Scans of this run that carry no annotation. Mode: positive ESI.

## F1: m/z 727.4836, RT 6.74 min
LARGE (above 25% of base peak): 107.9665, 233.0277, 309.1342, 315.0020, 342.1942, 400.8954, 410.9919, 526.8268, 643.7264, 724.4516

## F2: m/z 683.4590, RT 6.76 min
LARGE (above 25% of base peak): 57.9805, 103.0486, 135.0023, 163.0290, 307.1158, 373.2879, 396.2913, 456.2325, 519.1592, 553.8992

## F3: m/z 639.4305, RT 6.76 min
LARGE (above 25% of base peak): 207.1174, 220.9368, 293.9269, 297.1704, 439.1911, 486.8123, 553.8570, 608.3615, 636.4171, 637.4719

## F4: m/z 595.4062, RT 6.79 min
LARGE (above 25% of base peak): 104.1040, 123.0402, 137.0566, 253.1089, 280.2043, 283.1068, 293.1328, 370.8659, 378.1605, 415.8777

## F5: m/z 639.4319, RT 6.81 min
LARGE (above 25% of base peak): 135.0021, 209.1212, 359.1130, 359.2563, 367.1987, 416.2096, 530.8412, 532.7827, 561.1163, 637.4158

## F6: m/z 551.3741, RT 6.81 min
LARGE (above 25% of base peak): 128.0369, 195.0982, 236.1280, 237.1107, 270.3170, 280.0904, 321.2284, 330.9024, 475.2840, 549.3003

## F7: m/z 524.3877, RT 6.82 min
LARGE (above 25% of base peak): 104.1072, 184.0722, 341.2970
SMALL (below 25%): 143.0144, 199.0431, 239.1653, 270.3116, 305.2106, 397.8176, 489.3047

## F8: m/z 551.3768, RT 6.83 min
LARGE (above 25% of base peak): 127.0724, 137.0538, 160.0967, 195.0924, 323.0891, 375.1465, 391.1763, 449.4426, 475.3094, 495.7924

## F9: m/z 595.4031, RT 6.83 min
LARGE (above 25% of base peak): 139.0226, 179.1109, 240.1479, 270.3138, 310.1709, 337.1947, 391.1803, 423.2015, 450.2614, 468.8061

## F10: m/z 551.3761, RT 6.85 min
LARGE (above 25% of base peak): 153.0941, 181.0848, 249.1533, 256.1315, 276.1771, 318.2355, 336.8954, 450.3041, 470.4756, 548.0543

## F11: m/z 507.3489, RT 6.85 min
LARGE (above 25% of base peak): 143.0667, 179.0977, 243.1304, 261.1790, 323.2182, 335.2136, 422.0113, 447.2348, 505.3141, 505.3727

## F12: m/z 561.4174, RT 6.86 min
LARGE (above 25% of base peak): 123.0863, 165.0552, 233.1282, 288.9273, 291.1523, 313.1365, 349.0691, 395.1347, 414.8180, 476.8123

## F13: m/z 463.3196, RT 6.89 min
LARGE (above 25% of base peak): 185.1058, 186.0954, 189.0665, 197.0382, 249.0692, 280.9157, 342.8990, 352.1817, 378.2612, 401.1838

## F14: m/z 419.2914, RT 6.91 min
LARGE (above 25% of base peak): 149.0193, 198.0366, 219.9942, 291.2241, 302.8825, 314.9922, 347.1499, 359.2643, 370.0153, 417.2998

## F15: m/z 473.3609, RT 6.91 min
LARGE (above 25% of base peak): 113.0630, 155.0161, 205.0148, 211.0976, 224.0539, 259.0514, 300.9184, 363.2627, 401.2632, 418.2631

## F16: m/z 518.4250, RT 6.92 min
LARGE (above 25% of base peak): 104.1072, 132.1026
SMALL (below 25%): 129.0567, 181.1249, 219.8817, 305.2140, 310.1782, 385.1969, 441.3075, 471.3306

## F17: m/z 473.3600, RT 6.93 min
LARGE (above 25% of base peak): 97.0963, 123.0421, 123.1216, 166.1205, 207.0776, 224.0714, 284.0243, 349.1508, 385.2829, 457.3264

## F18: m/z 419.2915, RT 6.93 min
LARGE (above 25% of base peak): 163.0516, 167.0812, 205.0799, 232.1113, 241.7699, 249.1811, 325.9036, 359.2599, 361.1976, 362.2688

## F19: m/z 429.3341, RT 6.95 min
LARGE (above 25% of base peak): 97.1041, 143.0857, 163.1532, 165.0832, 199.9819, 239.1252, 311.2930, 347.2419, 353.9157, 365.1382

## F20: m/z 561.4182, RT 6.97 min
LARGE (above 25% of base peak): 192.0744, 255.1483, 263.1190, 319.2635, 322.2101, 349.1696, 363.2053, 435.3494, 483.3446, 542.8765

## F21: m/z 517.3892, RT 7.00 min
LARGE (above 25% of base peak): 135.0184, 137.0588, 153.0967, 194.9705, 235.1292, 253.1370, 273.1331, 334.8824, 456.3301, 459.3706

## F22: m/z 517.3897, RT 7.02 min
LARGE (above 25% of base peak): 149.1359, 174.9355, 203.0957, 278.2153, 338.3001, 362.8454, 449.2031, 473.3643, 497.0573, 515.3413

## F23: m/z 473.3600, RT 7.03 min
LARGE (above 25% of base peak): 158.9659, 209.0753, 217.0639, 224.9126, 231.0184, 244.9277, 296.1420, 343.1529, 399.2483, 471.3141

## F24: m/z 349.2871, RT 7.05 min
LARGE (above 25% of base peak): 123.0804, 179.1437, 180.1471
SMALL (below 25%): 109.0680, 131.0861, 165.1296, 193.1629, 235.1293, 261.1280, 289.2203

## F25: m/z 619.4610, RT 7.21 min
LARGE (above 25% of base peak): 235.1260, 247.1314, 288.9053, 321.1809, 335.1919, 375.2939, 451.8133, 489.3180, 544.7748, 578.4125

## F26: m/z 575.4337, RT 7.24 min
LARGE (above 25% of base peak): 122.0176, 223.1249, 249.1469, 255.1131, 308.9174, 322.8423, 334.9364, 392.8629, 425.3332, 468.8104

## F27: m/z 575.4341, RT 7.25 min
LARGE (above 25% of base peak): 175.9472, 277.1654, 286.9020, 290.8834, 320.9637, 329.1626, 417.0211, 442.8340, 459.3478, 519.4249

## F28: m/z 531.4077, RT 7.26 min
LARGE (above 25% of base peak): 193.0848, 291.2230, 297.1797, 308.9065, 311.7604, 339.1524, 362.8669, 412.8738, 446.8468, 509.2291

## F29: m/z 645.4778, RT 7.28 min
LARGE (above 25% of base peak): 104.1056, 106.0253, 226.9495, 253.1019, 260.1380, 376.9105, 445.8890, 561.2905, 626.4459, 643.3397

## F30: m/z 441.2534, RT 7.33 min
LARGE (above 25% of base peak): 127.0769, 134.9973, 182.0071, 197.0739, 235.0555, 290.8838, 292.9478, 293.1693, 315.1257, 416.1848

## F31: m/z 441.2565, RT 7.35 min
LARGE (above 25% of base peak): 101.0639, 113.9958, 177.1612, 256.9218, 261.1177, 278.9421, 323.2214, 324.8802, 331.1074, 332.8925

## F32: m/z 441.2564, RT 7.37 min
LARGE (above 25% of base peak): 126.9645, 132.0992, 139.0036, 220.9389, 283.0818, 298.8973, 321.6734, 335.8542, 351.2206, 359.2627

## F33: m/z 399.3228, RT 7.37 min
LARGE (above 25% of base peak): 109.0983, 113.0996, 157.9856, 189.0145, 204.9341, 270.1570, 283.2727, 315.1462, 317.2165, 361.2345

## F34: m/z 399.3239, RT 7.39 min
LARGE (above 25% of base peak): 95.0846, 177.1608, 181.0868, 183.1064, 194.9292, 237.0761, 247.8317, 282.1047, 312.8854, 338.2655

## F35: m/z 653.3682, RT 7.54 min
LARGE (above 25% of base peak): 242.0954, 483.2534, 549.3334, 561.2770, 575.3093, 575.3290, 593.3195, 595.3125, 609.3618, 635.3344

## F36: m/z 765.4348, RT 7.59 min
LARGE (above 25% of base peak): 653.3459, 654.3438
SMALL (below 25%): 135.0541, 401.1555, 477.9044, 502.8736, 575.3212, 591.3118, 610.8381, 643.2232

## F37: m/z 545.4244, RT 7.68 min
LARGE (above 25% of base peak): 289.1417, 330.8984, 410.2942, 457.3415, 459.2971, 479.1875, 489.2556, 506.3191, 542.4214, 543.2886

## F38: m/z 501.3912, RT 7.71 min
LARGE (above 25% of base peak): 140.9561, 158.9589, 273.9230, 283.0895, 300.9181, 336.1801, 356.8463, 356.9327, 438.8238, 463.1831

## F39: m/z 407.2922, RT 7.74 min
LARGE (above 25% of base peak): 233.1065, 281.1700, 283.1725, 295.1512
SMALL (below 25%): 123.0772, 149.0188, 150.0249, 322.8885, 326.3271, 347.3007

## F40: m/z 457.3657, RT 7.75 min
LARGE (above 25% of base peak): 149.0917, 158.0308, 176.1189, 194.9394, 279.0881, 292.8998, 312.8930, 313.2038, 455.2070, 455.3259

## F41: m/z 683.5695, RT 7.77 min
LARGE (above 25% of base peak): 353.2662
SMALL (below 25%): 164.0721, 251.1204, 310.8899, 352.2517, 353.3317, 354.2720, 355.2700, 356.9165, 408.9650

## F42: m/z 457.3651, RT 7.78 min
LARGE (above 25% of base peak): 123.1149, 185.1268, 265.0041, 269.1411, 313.1679, 313.2054, 321.1852, 331.2203, 347.1824, 371.1790

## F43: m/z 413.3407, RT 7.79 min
LARGE (above 25% of base peak): 98.0713, 119.0830, 217.1014, 283.1591, 295.1887, 296.1925, 315.1714, 327.0934, 349.2173, 367.1900

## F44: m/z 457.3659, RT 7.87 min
LARGE (above 25% of base peak): 189.0935, 193.0826, 195.1400, 267.1113, 295.1973, 331.2321, 358.8944, 391.2635, 400.2707, 405.2713

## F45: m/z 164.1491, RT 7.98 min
LARGE (above 25% of base peak): 134.0941, 135.1044, 148.1133
SMALL (below 25%): 90.0476, 120.0821, 136.1057, 149.1242, 160.0315

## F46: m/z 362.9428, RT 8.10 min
LARGE (above 25% of base peak): 119.0894, 131.0811, 136.0490, 158.9588, 179.1468, 226.9479, 253.1109, 281.2100, 345.1676, 361.1815

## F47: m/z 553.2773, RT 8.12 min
LARGE (above 25% of base peak): 194.9365, 221.0721, 221.1283, 234.8904, 246.0961, 312.3016, 333.2080, 349.8867, 387.2612, 490.3384

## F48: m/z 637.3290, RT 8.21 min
LARGE (above 25% of base peak): 393.0822, 525.1796, 581.2410, 582.2452, 583.2429
SMALL (below 25%): 181.0898, 292.2360, 307.1461, 394.0913, 543.1999

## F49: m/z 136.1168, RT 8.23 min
LARGE (above 25% of base peak): 106.0649, 120.0827, 121.0881
SMALL (below 25%): 94.0686, 115.0565, 118.0689, 119.0679, 122.0956, 132.0789, 134.0948

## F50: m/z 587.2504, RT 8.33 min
LARGE (above 25% of base peak): 175.9595, 191.0969, 214.0195, 249.9084, 496.9956, 511.2109, 543.2391, 544.2383, 553.3423, 584.3446

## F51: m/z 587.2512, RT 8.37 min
LARGE (above 25% of base peak): 173.0924, 298.8949, 455.2307, 511.2212, 512.2141, 513.2133, 527.2136, 528.2049, 543.2438, 544.2443

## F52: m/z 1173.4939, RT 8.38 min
LARGE (above 25% of base peak): 587.2261, 589.2309
SMALL (below 25%): 158.9607, 226.9512, 588.0345, 588.2309, 821.1642, 963.6290, 1075.6957, 1108.7256

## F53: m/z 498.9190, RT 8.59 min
LARGE (above 25% of base peak): 181.0767, 226.9525, 315.1590, 341.1784, 350.1444
SMALL (below 25%): 156.1354, 267.1175, 316.1760, 382.2963, 460.2533

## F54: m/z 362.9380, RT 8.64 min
LARGE (above 25% of base peak): 90.9883, 130.9942, 149.0220, 158.9617, 249.1466, 276.2123, 300.8820, 306.1069, 342.3036, 361.2483

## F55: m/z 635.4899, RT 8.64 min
LARGE (above 25% of base peak): 158.9661, 226.9508
SMALL (below 25%): 133.0959, 135.1217, 241.1673, 242.1404, 277.1736, 334.2399, 361.2767, 605.4848

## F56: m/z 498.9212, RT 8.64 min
LARGE (above 25% of base peak): 226.9511, 341.1788
SMALL (below 25%): 158.9631, 294.9258, 309.1613, 325.1302, 333.2471, 351.1641, 387.1430, 497.2983

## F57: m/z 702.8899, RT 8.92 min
LARGE (above 25% of base peak): 226.9544, 362.9301
SMALL (below 25%): 239.9569, 270.9817, 294.9381, 297.9561, 373.1758, 377.3009, 400.2187, 432.8820

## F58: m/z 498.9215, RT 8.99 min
LARGE (above 25% of base peak): 158.9659, 226.9528
SMALL (below 25%): 190.0607, 228.0662, 246.8998, 294.9236, 294.9510, 362.0833, 466.3321, 497.3362

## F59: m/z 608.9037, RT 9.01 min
LARGE (above 25% of base peak): 200.9515
SMALL (below 25%): 123.1153, 201.8697, 202.9570, 226.9554, 279.1957, 329.2471, 433.2144, 447.2486, 536.4605

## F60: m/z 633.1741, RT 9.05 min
LARGE (above 25% of base peak): 158.9602, 226.9532
SMALL (below 25%): 176.9732, 304.1959, 309.1028, 362.9546, 411.2422, 465.1763, 465.2278, 487.4041

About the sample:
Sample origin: Acropora yongei
Acquired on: maXis
Preparation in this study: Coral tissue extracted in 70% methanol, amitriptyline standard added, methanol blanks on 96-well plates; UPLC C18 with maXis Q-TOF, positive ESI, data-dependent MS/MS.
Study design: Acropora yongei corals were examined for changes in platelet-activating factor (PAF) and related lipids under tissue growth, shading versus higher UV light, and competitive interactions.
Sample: material: coral tissue extract; method: C18 UPLC, positive ESI, maXis Q-TOF; extract: 70% methanol
Title: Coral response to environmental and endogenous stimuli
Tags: coral, bleaching, growth, ontogeny
